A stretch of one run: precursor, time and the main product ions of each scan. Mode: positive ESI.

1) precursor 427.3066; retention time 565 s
90.975 27
117.093 37
155.107 24
165.091 38
172.139 27
174.130 33
187.115 24
191.892 31
244.868 33
261.077 24
311.297 40
336.341 34
379.286 20
382.350 23
417.204 23
424.043 27
425.377 24
427.303 999

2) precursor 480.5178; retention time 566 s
157.096 41
198.982 64
209.184 31
226.215 29
228.231 71
243.061 26
254.983 22
256.266 22
290.925 25
296.304 45
313.001 30
326.332 27
359.225 27
399.301 22
409.244 23
419.247 42
433.220 23
465.479 37
477.255 23
480.515 999

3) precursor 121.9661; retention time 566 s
121.966 999
122.061 40
122.092 69

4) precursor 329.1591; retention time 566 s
117.091 85
135.122 71
162.910 54
167.073 62
225.109 56
227.085 51
249.076 85
282.277 87
283.158 73
327.166 51
327.326 56
327.374 71
329.158 999

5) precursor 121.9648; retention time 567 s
121.965 999
122.071 58
122.097 60

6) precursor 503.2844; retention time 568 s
95.085 41
112.053 39
119.087 46
228.996 56
239.107 69
261.233 93
266.211 43
337.013 41
353.229 43
399.243 61
431.380 59
436.877 45
437.215 48
457.283 71
459.454 46
484.306 43
485.187 74
500.340 61
501.277 71
501.327 132
501.389 104
503.286 999

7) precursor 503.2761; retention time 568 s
107.068 59
107.967 52
117.094 67
126.027 78
179.036 96
205.195 52
314.173 39
317.083 39
333.195 59
337.848 48
339.189 35
457.273 148
458.276 46
500.117 61
500.353 41
500.409 59
501.335 135
501.371 131
503.283 999

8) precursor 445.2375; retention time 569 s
80.949 36
97.064 33
107.929 38
107.970 49
135.118 40
205.111 34
221.193 33
243.938 32
251.120 27
387.253 33
399.250 23
400.229 32
442.286 24
442.322 27
443.140 21
443.295 145
443.336 252
445.242 999

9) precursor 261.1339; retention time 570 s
88.039 58
143.082 54
218.131 64
261.132 999

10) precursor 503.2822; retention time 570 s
80.948 58
81.033 62
260.182 51
281.101 51
337.228 40
339.183 40
342.196 38
399.242 49
457.263 49
458.335 45
462.916 47
485.824 34
501.341 117
501.372 147
501.416 38
503.287 999

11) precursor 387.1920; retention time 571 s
80.948 31
90.051 28
95.086 47
157.084 30
171.084 21
181.946 23
197.054 35
211.061 23
254.166 30
267.160 33
268.255 25
283.153 32
306.162 28
341.194 103
342.185 30
367.336 25
371.184 20
371.243 41
385.250 161
385.291 126
387.198 999

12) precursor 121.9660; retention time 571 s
83.062 61
94.066 48
100.947 40
121.966 999

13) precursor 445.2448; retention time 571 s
90.975 48
107.969 36
108.076 66
149.028 55
165.084 49
180.001 65
183.063 48
242.284 43
278.105 46
337.381 63
341.193 27
354.236 32
399.236 126
400.241 49
427.265 31
442.357 29
443.230 36
443.301 164
443.339 447
445.241 999

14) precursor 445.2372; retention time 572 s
87.043 40
107.967 36
140.035 42
164.064 59
165.092 50
168.064 38
176.129 44
184.890 48
189.012 44
249.142 40
339.858 36
341.182 36
366.676 65
387.192 36
399.099 38
399.208 40
399.238 137
402.235 99
402.953 38
443.333 313
443.392 65
445.241 999

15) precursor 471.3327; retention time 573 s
118.090 61
149.134 74
225.069 61
231.062 37
238.097 61
283.167 57
299.253 47
342.191 45
384.739 37
390.746 65
427.263 41
430.053 39
468.413 39
468.557 37
468.901 33
469.306 37
469.366 55
469.423 96
469.480 33
469.537 74
471.327 999

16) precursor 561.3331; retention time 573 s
134.089 52
197.006 72
226.950 56
264.255 54
282.276 227
283.262 50
284.264 54
286.992 68
299.308 70
309.335 118
310.310 162
362.221 64
383.135 50
393.209 68
457.268 68
487.320 52
515.319 217
518.983 50
559.299 72
559.379 999
559.514 415
559.646 52

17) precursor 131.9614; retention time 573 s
86.097 352
87.080 62
121.966 999
131.961 201

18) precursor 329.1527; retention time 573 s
90.976 320
160.910 83
167.087 100
202.095 90
213.105 103
225.119 55
269.174 107
272.116 86
283.113 72
327.166 69
327.249 55
329.154 999

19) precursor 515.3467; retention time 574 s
80.948 22
84.034 32
101.069 38
185.187 43
190.903 37
258.064 38
269.014 30
278.994 24
285.928 29
288.143 38
297.261 25
345.820 26
355.217 29
469.241 33
469.326 34
470.315 28
498.319 41
511.956 25
512.326 28
512.488 26
512.862 28
515.354 999

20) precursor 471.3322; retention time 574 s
80.952 72
89.061 58
137.132 66
233.133 50
250.288 48
253.034 38
266.169 40
307.215 52
341.093 40
342.765 48
424.334 50
443.291 52
468.354 56
468.458 36
469.149 50
469.304 48
469.542 76
471.326 999

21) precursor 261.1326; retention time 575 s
260.064 96
260.163 73
260.206 67
261.130 999

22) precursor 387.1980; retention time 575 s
147.082 36
151.151 38
163.111 52
178.014 39
192.888 44
208.952 32
218.083 44
221.060 35
338.343 49
341.194 154
342.202 58
343.203 36
385.258 261
385.291 120
387.203 999

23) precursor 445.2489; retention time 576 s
80.948 74
107.970 94
199.961 78
216.096 74
231.097 57
242.843 125
261.079 88
270.950 84
341.183 118
342.194 78
353.233 74
355.237 61
398.299 101
399.229 192
399.255 189
400.247 108
430.249 81
442.404 98
443.202 121
443.334 999

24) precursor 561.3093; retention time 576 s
80.949 44
133.099 38
140.042 34
192.186 40
226.959 40
282.278 171
305.069 38
308.875 35
309.326 55
310.314 167
321.238 41
395.164 52
457.236 45
457.285 47
478.318 40
485.333 72
515.319 106
516.495 37
558.317 38
559.258 42
559.382 999
559.521 359

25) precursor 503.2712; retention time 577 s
155.020 292
161.117 292
168.076 369
198.093 584
217.856 400
332.911 277
337.171 277
364.961 277
366.966 369
368.653 830
379.001 415
399.231 369
405.691 430
411.262 338
437.197 461
444.336 400
457.276 999
458.278 430
484.348 292
501.198 415
501.300 430
501.367 968

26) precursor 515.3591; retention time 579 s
97.102 65
140.973 52
176.002 44
180.869 56
181.951 35
217.145 39
257.266 59
285.280 41
291.215 48
298.954 37
369.796 31
370.228 43
388.080 33
411.271 50
454.086 44
454.966 46
501.514 48
512.346 43
512.505 74
513.350 52
513.805 44
515.357 999

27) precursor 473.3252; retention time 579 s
90.976 72
98.986 63
120.969 49
318.995 56
363.171 49
394.364 40
433.005 58
435.359 47
452.991 49
470.506 38
471.078 45
471.330 999
471.418 45

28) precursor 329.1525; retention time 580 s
90.980 172
162.909 76
166.214 100
174.137 110
235.896 58
262.916 86
283.140 55
284.061 76
284.144 110
284.298 55
310.301 72
312.305 58
327.005 79
327.200 65
329.155 999

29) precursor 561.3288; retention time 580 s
133.076 59
281.296 36
282.279 128
299.248 47
299.310 33
309.299 42
310.306 191
327.350 54
371.240 32
373.178 42
393.260 37
412.271 39
494.105 33
495.000 32
510.341 37
514.376 42
515.305 44
516.346 43
557.465 80
558.315 43
559.381 999
559.521 302

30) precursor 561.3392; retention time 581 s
133.085 48
145.087 60
235.057 46
269.133 53
282.284 288
292.124 64
299.294 46
300.307 76
309.324 108
310.310 347
321.238 48
327.333 69
341.189 85
342.997 44
457.272 147
475.279 46
493.311 60
515.323 272
516.329 46
559.305 104
559.378 999
559.520 331

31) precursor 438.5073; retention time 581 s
87.045 46
98.989 69
99.117 76
203.128 89
227.818 39
259.192 93
269.099 50
269.837 69
275.869 91
279.240 46
304.125 63
319.152 43
319.188 41
395.260 56
421.350 43
436.317 41
436.396 48
438.503 999

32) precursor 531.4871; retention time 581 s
89.060 26
177.111 26
210.919 23
218.947 28
255.151 43
261.129 27
277.150 29
284.300 34
311.192 20
338.226 40
345.345 23
408.772 21
491.963 18
512.428 19
527.986 18
528.396 21
529.390 44
529.547 32
531.491 999

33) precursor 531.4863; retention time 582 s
82.946 27
119.085 32
172.086 27
185.100 41
192.902 32
284.286 24
301.117 28
369.233 35
447.285 25
467.337 33
472.393 24
487.311 28
492.971 24
526.870 18
528.400 21
529.346 39
531.489 999

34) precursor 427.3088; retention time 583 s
90.976 159
222.979 36
259.053 52
287.052 41
385.171 48
424.322 39
425.227 48
427.304 999

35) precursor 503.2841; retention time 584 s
153.051 35
182.967 47
183.123 27
209.041 29
216.079 40
297.005 43
305.116 61
349.192 31
372.245 34
399.236 39
401.245 31
416.233 45
437.185 45
437.241 40
457.278 245
482.397 29
485.222 48
500.991 31
501.324 77
501.367 85
503.281 999

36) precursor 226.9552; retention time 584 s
90.979 921
125.084 191
125.135 184
158.966 999
184.202 659

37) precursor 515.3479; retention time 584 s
183.121 56
190.892 52
218.927 52
240.082 61
256.259 84
274.276 49
275.954 54
276.884 52
284.262 63
284.281 98
355.267 70
391.277 45
412.293 68
451.008 52
489.809 52
507.903 42
512.378 63
513.336 49
513.383 63
513.453 77
515.351 999

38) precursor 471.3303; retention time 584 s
178.118 41
199.167 29
215.080 34
241.156 36
257.189 38
273.154 36
307.101 34
335.099 34
355.245 38
401.177 46
403.164 31
450.949 38
468.192 31
468.416 58
468.477 34
468.533 48
471.329 999

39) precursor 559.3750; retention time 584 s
87.045 114
181.911 78
184.893 52
192.001 55
266.163 50
298.981 47
299.026 47
326.896 76
371.230 76
391.311 45
399.241 50
475.077 76
478.558 66
488.858 93
516.323 71
518.995 62
540.338 78
556.366 112
557.389 52
557.444 47
557.767 64
559.382 999

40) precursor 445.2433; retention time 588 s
107.968 30
205.113 71
215.181 33
245.223 29
275.053 33
279.075 40
311.975 27
341.190 58
372.228 27
377.954 44
399.211 80
399.241 95
409.401 30
428.934 26
443.012 37
443.051 33
443.136 30
443.253 49
443.308 140
443.335 239
443.740 33
445.241 999

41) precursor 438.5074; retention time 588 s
90.975 75
98.980 73
101.094 34
123.115 31
135.119 45
184.882 31
190.904 39
193.124 28
226.951 37
261.162 31
273.105 30
301.209 30
302.060 39
319.196 30
368.985 43
370.324 27
371.836 45
399.227 30
419.289 42
436.109 54
436.247 36
438.503 999

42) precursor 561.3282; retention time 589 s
117.090 53
282.277 213
309.324 32
310.310 213
347.940 51
351.209 37
378.189 32
399.243 35
428.927 32
443.425 62
474.236 35
515.338 44
516.918 34
523.152 46
536.367 37
538.857 43
558.370 56
558.452 72
559.382 911
559.456 76
559.512 169
561.324 999

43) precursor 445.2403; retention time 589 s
135.118 23
142.940 27
191.807 36
205.193 30
226.122 35
254.032 39
341.202 26
353.231 37
381.957 18
399.235 84
400.234 29
404.953 23
443.068 39
443.311 183
443.331 239
445.241 999

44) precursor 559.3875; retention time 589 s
87.043 99
223.093 37
242.123 39
302.308 40
351.210 52
352.170 36
354.889 39
373.105 40
391.250 39
418.231 33
457.276 67
465.111 36
513.152 37
515.319 196
515.536 40
538.514 42
545.221 48
556.377 57
556.993 48
557.427 46
557.531 42
559.380 999

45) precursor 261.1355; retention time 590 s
90.976 999
91.979 550
135.067 400
215.121 466
241.273 416
244.151 433

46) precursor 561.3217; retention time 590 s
87.045 86
117.073 49
140.992 42
158.974 65
184.067 44
222.974 44
275.099 47
282.283 105
283.155 49
299.305 117
310.311 93
390.977 47
394.209 75
422.251 42
496.974 51
515.325 117
545.365 54
547.541 42
559.385 999
559.460 58
559.522 390
561.324 983

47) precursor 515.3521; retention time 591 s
179.110 500
190.899 586
212.106 348
216.102 391
233.088 847
245.148 716
245.234 608
257.266 564
295.182 456
329.163 564
346.238 434
389.457 412
403.008 521
472.954 500
478.946 348
513.310 803
513.364 586
513.516 999
513.812 391

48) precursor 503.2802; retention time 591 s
80.948 61
168.076 47
209.003 51
230.989 34
249.145 37
314.982 44
323.898 41
334.982 47
338.964 29
354.046 44
366.926 44
370.944 41
403.212 51
411.104 30
457.277 151
458.310 51
459.277 29
465.349 34
500.364 81
501.338 107
501.371 120
503.284 999

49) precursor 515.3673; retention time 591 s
172.117 485
175.083 885
203.982 628
222.151 542
238.251 485
304.992 999
350.195 571
379.348 600
381.809 628
423.876 799
429.354 742
432.948 628
469.277 685
470.316 771
476.227 542
479.328 542
502.256 457
511.965 656
512.382 542
512.510 742
513.250 713
513.303 685

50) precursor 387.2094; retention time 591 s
82.946 294
90.975 210
211.014 210
211.830 294
216.880 200
240.919 221
269.009 231
301.007 179
341.199 999
349.051 336
363.161 179
385.249 704
385.285 968

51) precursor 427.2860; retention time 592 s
183.047 937
193.082 562
213.011 656
256.964 999
258.081 781
336.320 687
362.237 500
409.231 593
425.495 750

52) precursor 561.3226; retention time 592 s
157.125 49
162.997 46
173.130 29
268.160 31
281.268 41
282.282 85
285.130 34
310.280 62
310.307 54
426.176 39
485.313 39
513.285 33
515.283 51
515.317 100
516.317 33
516.985 29
558.326 39
558.619 31
559.267 34
559.383 780
559.519 263
561.330 999

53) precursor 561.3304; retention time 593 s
124.094 54
140.046 43
146.920 65
278.173 40
294.280 61
310.306 166
327.330 38
439.118 36
473.279 45
507.864 63
513.333 43
515.326 128
519.990 52
521.263 40
530.333 60
558.376 51
558.475 47
559.159 40
559.378 786
559.452 56
559.521 269
561.325 999

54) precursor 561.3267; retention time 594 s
90.975 35
140.044 37
216.919 41
226.948 62
247.836 62
282.284 84
294.284 41
309.345 55
310.309 37
341.193 30
361.053 34
405.111 34
416.232 34
437.201 43
473.277 37
506.562 55
515.335 58
519.982 64
559.228 35
559.379 653
559.519 359
561.327 999

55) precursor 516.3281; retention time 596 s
90.976 621
230.167 702
320.855 513
349.173 864
350.996 621
431.055 432
469.307 432
472.157 540
479.359 999
486.509 891
493.775 486
513.404 702

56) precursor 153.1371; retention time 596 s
82.039 54
153.138 999

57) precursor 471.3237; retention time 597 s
121.098 212
137.122 262
282.963 225
283.176 262
293.754 400
316.108 300
337.195 262
348.224 337
400.995 425
401.141 312
404.940 325
410.412 250
427.268 212
427.299 287
447.243 250
451.449 325
455.320 237
468.368 275
468.438 999
468.540 450
468.705 250
469.362 387

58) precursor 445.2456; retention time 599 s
80.946 35
135.098 24
139.109 24
184.888 25
218.120 52
301.102 37
371.265 38
378.903 27
380.034 34
385.180 41
398.975 31
399.239 117
400.240 28
404.970 31
436.237 41
442.436 43
443.188 32
443.235 55
443.335 189
445.242 999

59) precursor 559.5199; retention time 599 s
87.043 94
107.968 136
153.126 123
267.146 102
268.202 85
285.125 111
297.293 98
309.058 77
347.909 123
356.268 132
469.322 102
496.959 77
510.863 85
515.310 229
515.980 153
516.323 153
539.765 106
556.404 145
556.446 204
556.535 77
557.363 174
559.520 999

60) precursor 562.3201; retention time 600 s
135.106 50
137.000 67
158.964 79
227.129 49
256.136 61
275.173 54
278.815 54
283.284 56
297.157 49
310.310 200
350.957 54
381.797 52
399.248 58
440.676 54
469.324 63
515.318 171
516.317 168
559.385 999
559.519 341
559.863 59
560.377 469
562.325 406

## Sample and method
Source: Homo sapiens
MS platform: maXis impact HD
Preparation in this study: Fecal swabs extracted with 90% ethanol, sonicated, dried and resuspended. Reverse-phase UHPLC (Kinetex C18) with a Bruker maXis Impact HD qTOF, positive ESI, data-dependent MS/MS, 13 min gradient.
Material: stool (fecal swab)
Method: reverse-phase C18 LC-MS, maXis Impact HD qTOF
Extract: 90% ethanol-water
Project: American Gut Phase 1 - Metabolomics
Repository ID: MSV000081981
